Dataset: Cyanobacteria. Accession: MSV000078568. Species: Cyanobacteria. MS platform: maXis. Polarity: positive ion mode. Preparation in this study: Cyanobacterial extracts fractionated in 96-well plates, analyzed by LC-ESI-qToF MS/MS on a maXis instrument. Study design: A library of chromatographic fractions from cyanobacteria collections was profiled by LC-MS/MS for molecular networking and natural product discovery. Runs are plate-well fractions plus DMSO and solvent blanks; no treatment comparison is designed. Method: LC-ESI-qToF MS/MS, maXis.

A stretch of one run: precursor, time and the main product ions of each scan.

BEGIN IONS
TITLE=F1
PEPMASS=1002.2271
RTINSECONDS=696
880.1433 43
831.2192 69
797.1588 43
794.7047 45
729.1561 49
709.0881 40
704.1943 43
703.1849 73
636.1982 43
635.1694 43
567.0804 40
527.0928 51
508.7914 53
499.1971 52
496.8100 95
495.8061 274
494.8036 999
484.9659 40
467.3188 45
434.4360 45
431.1219 134
420.3828 44
411.3832 42
393.0643 40
389.0272 53
363.0988 180
322.0299 54
319.3304 41
295.0803 45
227.0606 253
159.0419 45
END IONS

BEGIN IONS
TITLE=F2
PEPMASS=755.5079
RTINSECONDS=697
752.7661 41
713.7319 166
712.7269 558
711.7251 999
710.7266 315
709.7227 46
695.6872 55
END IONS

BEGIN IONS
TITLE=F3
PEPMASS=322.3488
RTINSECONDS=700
320.3665 818
320.3314 840
281.2378 931
279.3449 999
279.1353 863
257.0870 795
229.9727 840
194.2418 818
190.2097 908
185.9755 840
184.9779 954
END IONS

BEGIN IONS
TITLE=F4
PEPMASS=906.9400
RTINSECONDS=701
905.0173 123
904.0057 208
844.5707 96
840.1106 77
814.2718 68
809.6514 82
773.2117 91
772.2317 120
771.2251 83
704.2098 65
703.2116 162
660.6192 66
648.0020 68
635.1777 274
567.1655 126
563.2669 71
541.1706 72
519.4937 66
499.1413 176
495.8083 80
494.8013 140
489.4657 83
488.4753 72
473.1567 71
471.1138 66
457.0915 80
431.1203 171
364.1016 74
363.0985 272
295.0755 270
272.0405 68
228.0643 132
227.0611 999
205.1863 69
159.0388 116
131.8862 68
END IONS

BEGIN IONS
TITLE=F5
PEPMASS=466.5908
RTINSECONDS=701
464.9642 289
464.7434 999
464.5218 239
464.3978 372
463.4974 421
435.4412 413
365.4491 347
330.4024 305
329.3973 347
329.0470 339
328.0331 314
315.3734 314
271.7353 305
266.0911 231
228.0687 330
227.0613 239
219.2013 396
159.0346 363
91.0204 322
END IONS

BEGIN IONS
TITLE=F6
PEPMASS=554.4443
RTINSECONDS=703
552.8740 180
552.6136 59
552.5206 77
551.8923 91
551.7052 69
551.6166 157
551.1723 83
550.9434 71
519.0900 97
516.7705 81
510.7907 93
509.8412 69
509.8007 216
508.7931 999
497.5203 65
494.7941 89
455.1827 77
441.5107 71
441.4306 79
421.0919 71
355.0744 109
353.0677 54
333.0926 91
313.3230 75
305.3200 127
303.2609 85
303.1327 75
266.0856 93
233.0075 97
227.0667 79
217.0273 85
159.0383 121
147.0769 85
END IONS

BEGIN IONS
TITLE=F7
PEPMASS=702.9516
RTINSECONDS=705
700.6472 51
700.5648 61
699.6625 117
699.1559 108
669.6152 48
636.0241 57
635.0322 67
567.0224 291
499.0190 157
477.3822 93
440.9803 48
435.0902 54
432.0224 126
431.0169 999
422.2664 63
417.2995 80
404.2397 49
401.3155 217
364.0145 55
363.1228 46
363.0813 49
363.0142 386
361.2246 83
345.2452 213
319.0896 59
295.0091 145
292.0885 106
292.0523 51
290.1801 59
289.1672 99
234.0971 54
233.0902 85
227.0045 940
159.0014 240
148.1776 47
147.1159 53
END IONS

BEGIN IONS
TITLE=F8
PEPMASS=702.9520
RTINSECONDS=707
700.1904 50
699.6602 93
699.1581 93
698.8953 51
635.0298 76
567.0232 140
547.2101 56
500.0344 59
499.0906 60
499.0239 99
495.6683 51
432.0334 87
431.0178 743
423.5074 51
408.8581 65
402.3325 82
402.0369 72
401.3220 211
399.3200 51
367.0024 61
363.0152 206
361.2195 51
357.2304 54
346.2498 136
345.2480 116
324.1674 49
305.1455 84
295.0108 86
292.0810 56
289.1693 84
227.0063 999
189.2098 51
159.0018 189
152.1780 62
148.1513 56
147.1525 142
END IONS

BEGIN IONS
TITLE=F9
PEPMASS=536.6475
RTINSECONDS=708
534.9607 413
534.7084 912
534.5234 434
533.5409 478
533.4647 434
520.7096 782
495.3987 413
494.6651 445
493.6725 478
492.6665 662
491.0580 456
471.9075 608
465.3162 489
453.8884 478
444.9193 467
403.3317 478
402.0217 695
340.4229 467
325.3982 391
311.3694 402
301.3057 478
297.0198 467
266.0233 999
251.8755 489
227.0052 597
205.1313 413
199.2112 467
184.9306 619
130.0234 391
END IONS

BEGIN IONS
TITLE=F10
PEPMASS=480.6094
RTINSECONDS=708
478.6552 404
478.4595 523
477.4718 999
477.3587 571
465.3548 440
442.4249 464
441.4039 452
413.3382 535
411.1074 642
371.2551 416
343.2159 452
287.1791 511
242.9814 428
235.1833 606
226.2681 714
219.1575 476
154.1389 476
END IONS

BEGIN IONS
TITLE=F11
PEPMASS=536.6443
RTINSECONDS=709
535.0972 290
534.5634 690
534.5127 264
533.5381 432
533.4638 303
533.3689 361
533.3217 309
520.5850 451
520.5487 825
518.5804 290
495.8051 309
495.3000 290
494.5233 309
492.5499 735
471.7862 264
470.7779 284
411.2331 264
400.2338 406
399.2828 264
312.8685 309
303.1211 329
285.2957 400
284.3299 522
284.2932 999
271.3185 277
270.3131 999
268.2951 258
266.2808 322
265.9614 354
254.2868 264
226.9495 258
197.9792 264
197.0640 290
172.1615 335
137.1370 309
102.0956 335
END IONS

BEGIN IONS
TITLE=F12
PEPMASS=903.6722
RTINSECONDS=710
901.7355 72
901.6315 124
899.7657 81
839.8310 77
832.3503 72
819.3396 75
783.5887 79
770.8561 305
717.5786 72
702.8644 149
661.4660 102
660.2995 72
634.8803 212
625.2780 72
575.2621 110
562.4373 90
548.6099 75
507.1422 129
498.8970 124
492.2708 81
466.5214 70
463.1918 86
460.2113 86
453.1665 95
430.9125 279
394.4184 93
378.8644 83
366.9134 99
362.9785 120
362.9292 323
294.9397 97
293.9679 99
227.9577 86
226.9514 999
162.0144 88
158.9627 178
END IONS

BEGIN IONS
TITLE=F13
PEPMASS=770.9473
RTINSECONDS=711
769.3358 67
769.2819 60
768.8797 68
767.7041 55
766.9929 58
754.8063 57
694.7911 60
634.8693 70
566.8893 229
565.0890 57
499.9077 71
498.9043 304
474.0842 58
473.0719 114
448.8825 70
432.9085 60
431.9136 65
430.9147 205
423.6663 64
363.9498 71
362.9267 256
343.8919 55
336.9377 58
298.9706 57
293.9850 60
284.9181 82
253.8773 61
253.1485 67
227.9517 163
226.9516 999
220.0890 58
216.9999 62
216.9214 136
158.9630 213
123.9221 82
108.0786 65
END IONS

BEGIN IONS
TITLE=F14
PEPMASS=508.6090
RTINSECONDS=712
506.5507 711
505.3239 442
504.8819 375
492.5538 451
486.9957 490
463.0851 432
456.7218 403
441.3134 432
438.4918 375
437.2408 384
420.0905 394
397.2576 413
371.1725 557
368.3980 375
354.3856 375
349.7330 394
333.9092 432
324.3383 461
312.3199 423
304.8944 413
284.2916 692
271.3154 500
270.3162 365
268.2983 394
259.0789 384
256.2629 999
255.2817 375
240.2638 394
227.2319 394
226.9514 816
216.9268 413
144.1366 403
100.0788 442
END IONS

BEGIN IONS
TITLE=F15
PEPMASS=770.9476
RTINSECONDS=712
737.4609 70
727.5129 73
702.8672 136
635.8820 117
634.8741 82
567.8876 96
566.8889 325
549.1231 68
529.1436 130
522.6175 80
508.5867 68
499.9015 166
498.8990 644
494.7912 72
493.0486 82
474.0829 79
473.0829 68
430.9198 616
418.0161 77
393.1550 77
363.9338 133
362.9263 404
353.0981 73
283.9819 66
265.9573 80
263.1210 82
243.9377 93
227.9547 200
226.9493 999
216.9356 72
213.0053 70
193.1978 66
173.0166 87
158.9644 285
129.9850 79
90.9764 73
END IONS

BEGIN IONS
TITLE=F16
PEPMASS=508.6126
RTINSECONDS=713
506.5603 715
506.5418 999
505.8524 385
503.7643 385
475.8217 440
474.2906 394
466.3839 385
451.7866 376
444.2738 376
440.1636 376
439.1551 678
436.7679 413
421.2126 403
392.9574 578
377.2238 403
374.8813 523
371.1597 385
362.9179 376
340.3467 394
326.3411 422
298.1557 403
285.2982 413
283.1874 385
269.3095 394
268.3087 431
265.9562 403
256.2639 926
247.2058 413
226.9488 660
213.0139 431
177.1612 403
END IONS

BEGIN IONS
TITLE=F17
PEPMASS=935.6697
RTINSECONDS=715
933.5613 99
902.5296 86
832.5504 164
810.8278 90
734.8408 90
694.3004 247
693.2890 364
652.9250 84
634.8743 123
609.2535 138
608.2646 132
607.2693 185
602.5214 93
566.8954 167
563.2701 123
538.2486 86
521.2514 138
520.2432 97
518.2205 107
506.2592 90
505.2426 107
504.2477 333
503.2403 880
498.9002 144
492.2459 103
488.8807 109
465.2280 84
437.1816 86
434.9477 84
430.9177 136
413.4958 93
362.9227 109
336.9374 99
320.8668 84
226.9512 999
156.9901 115
END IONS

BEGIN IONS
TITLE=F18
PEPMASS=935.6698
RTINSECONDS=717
932.9559 63
903.5281 65
868.3212 55
861.6839 54
838.8325 82
832.5526 65
831.5385 97
770.8531 175
695.3276 115
694.2890 232
693.2910 322
676.2849 64
649.2875 76
634.8747 114
608.2639 68
608.2544 109
607.2532 221
606.2944 104
589.2881 61
580.2574 56
563.2678 63
524.8361 57
520.2449 116
505.2452 85
504.2472 405
503.2428 999
498.8891 52
492.2347 55
477.2567 70
431.9121 87
430.9136 109
388.8520 57
362.9251 116
321.8552 64
226.9492 327
158.9615 85
END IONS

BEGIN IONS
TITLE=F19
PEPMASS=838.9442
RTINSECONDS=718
836.5878 74
770.8541 131
720.6371 58
703.8799 78
703.8395 47
703.5322 52
702.8696 206
696.4504 71
681.4746 51
673.9211 55
635.8994 92
634.8814 216
615.0089 48
585.4406 93
567.8902 108
566.8840 191
498.9011 109
494.5727 103
479.2664 51
430.9155 321
367.1157 56
365.9384 47
362.9285 205
362.0884 62
340.9609 50
332.9535 61
309.2365 50
294.9359 71
292.9114 51
292.1880 50
291.1921 52
226.9514 999
168.8252 67
158.9618 230
139.8727 61
116.9558 66
END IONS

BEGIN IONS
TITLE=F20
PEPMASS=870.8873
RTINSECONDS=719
868.7896 90
867.7836 90
837.7568 120
801.7201 87
771.9012 90
771.5721 100
770.5677 107
769.5716 224
759.6645 96
727.5452 85
702.8603 94
615.4186 87
566.8889 286
541.4694 90
501.8726 126
499.9131 85
498.8983 164
495.5951 120
487.4525 90
477.3297 92
466.5475 85
444.0518 87
431.9282 113
430.9135 284
365.9346 90
362.9306 269
351.1748 100
326.9024 94
294.9338 98
259.9156 109
252.8765 85
226.9517 999
207.1014 100
200.9473 115
181.0471 90
158.9637 224
END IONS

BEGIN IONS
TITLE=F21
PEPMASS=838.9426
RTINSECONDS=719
806.5519 57
771.4821 79
771.0289 84
770.8531 212
703.8686 86
702.8629 561
670.6146 59
634.8749 215
609.8435 53
585.4352 49
571.7461 63
567.8912 57
566.8916 297
522.5938 53
498.9064 126
494.5717 51
466.5353 51
446.8877 49
438.1925 54
430.9164 305
414.8579 49
362.9304 278
301.2156 49
294.9414 139
292.2003 54
291.2045 53
258.9351 47
228.9557 54
227.9498 78
226.9523 999
225.8664 50
200.9532 47
187.7791 59
185.8940 53
158.9657 161
155.1409 78
END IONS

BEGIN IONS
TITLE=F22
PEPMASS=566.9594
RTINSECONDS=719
565.3922 79
564.6193 91
564.4509 89
529.7946 85
524.2391 83
523.5558 93
523.2235 79
522.5669 91
521.5769 85
512.5581 87
510.5632 130
479.5503 77
478.5398 81
434.9284 87
432.9236 124
431.9187 79
430.9149 588
364.9365 190
363.9262 126
363.0097 170
362.9273 774
362.8239 87
325.3611 81
295.9352 83
294.9390 276
283.3169 87
256.2680 81
231.1670 89
227.9563 81
226.9503 999
187.8091 99
179.9645 77
174.1259 81
159.9694 85
158.9647 576
67.0036 105
END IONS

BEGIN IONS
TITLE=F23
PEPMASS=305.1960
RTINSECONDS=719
303.1455 999
303.1079 522
245.1206 537
242.8700 566
236.9854 701
158.9667 656
END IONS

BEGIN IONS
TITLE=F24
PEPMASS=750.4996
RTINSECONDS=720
748.5391 70
746.8500 95
733.4897 65
726.8431 67
712.3868 208
711.3841 629
710.3879 862
709.5109 90
709.3832 999
694.3514 100
687.6144 65
685.4407 79
683.4667 72
662.0255 70
644.4322 65
638.5903 80
634.8692 75
632.0693 87
625.5220 67
597.2786 77
522.6091 64
498.8984 75
495.5656 87
494.5642 100
473.5291 69
439.1470 62
430.9128 105
375.1943 87
363.9506 80
285.3220 62
272.1950 75
271.1552 75
243.9473 64
226.9506 281
210.9369 80
158.9650 95
END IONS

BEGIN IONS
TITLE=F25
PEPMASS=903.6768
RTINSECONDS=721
887.5494 100
885.5593 193
868.5765 75
840.8253 70
826.5145 111
803.3112 69
771.8521 80
770.8508 225
704.8713 70
703.8626 73
702.8748 91
635.8945 80
634.8788 242
627.5296 67
609.2714 70
606.2807 88
567.8936 80
566.8903 98
563.2744 70
545.3857 88
517.3180 72
516.4222 73
514.2216 69
513.3785 80
502.8725 73
498.9064 113
430.9182 147
368.9565 80
362.9263 348
356.9157 70
352.8990 85
297.9812 78
294.9419 118
226.9501 999
222.9686 70
158.9655 268
END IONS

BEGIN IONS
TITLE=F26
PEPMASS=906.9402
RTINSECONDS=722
904.7129 114
904.5662 475
903.7076 95
903.5598 324
886.5551 83
885.5613 212
854.5267 95
838.8307 168
826.5569 85
825.5348 83
772.8673 89
771.8527 165
770.8574 347
702.8654 383
636.8795 117
634.8803 613
606.3742 78
566.8858 83
545.2551 83
523.5971 75
508.5932 85
498.9020 254
494.5635 101
459.2397 78
431.9111 98
430.9140 261
367.1012 83
363.9394 85
362.9257 355
294.9386 189
226.9507 999
200.9477 75
164.0323 77
158.9648 315
149.0959 101
140.9743 78
END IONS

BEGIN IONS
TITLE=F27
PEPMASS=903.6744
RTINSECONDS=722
887.5654 79
886.5560 225
885.5508 401
854.5204 74
838.8427 119
826.5417 92
825.5284 251
808.5358 119
802.8152 79
794.2952 85
771.8431 144
770.8484 96
702.8602 221
657.4764 84
634.8762 164
579.4813 75
575.2661 136
566.8886 213
499.8947 89
498.9059 144
496.5733 90
488.7901 82
459.2166 75
457.2800 79
431.9141 74
430.9106 90
420.8952 116
405.2591 79
369.3543 74
362.9266 525
311.2873 84
294.9659 74
294.9393 178
228.9606 132
226.9511 999
158.9665 166
END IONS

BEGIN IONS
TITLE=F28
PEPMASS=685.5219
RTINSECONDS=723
685.5251 508
683.5966 722
227.0054 999
END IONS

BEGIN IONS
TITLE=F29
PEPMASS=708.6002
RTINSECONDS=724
706.6714 99
705.9761 83
705.6812 63
705.6407 99
704.9805 52
699.7164 58
665.6176 89
664.6147 569
663.6133 749
609.5326 77
608.5510 90
607.5425 173
607.4268 56
552.4680 150
551.4595 999
542.6105 68
519.2412 54
503.3147 74
497.3917 71
496.3885 324
495.3853 861
440.3094 56
439.4611 67
439.3094 301
435.2156 57
431.0212 56
416.3616 58
383.2301 79
301.2397 52
290.1783 68
259.8821 56
227.0276 52
227.0051 105
184.9358 54
159.0045 57
129.0424 56
END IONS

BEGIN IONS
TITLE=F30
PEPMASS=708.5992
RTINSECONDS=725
666.7824 46
665.7803 93
664.7793 323
663.7761 777
639.7145 42
609.6851 69
608.6914 92
607.6851 300
552.5996 156
551.5941 562
497.5161 90
496.5094 426
495.5053 999
440.4255 73
439.4177 313
383.3291 57
371.3366 42
227.0613 51
END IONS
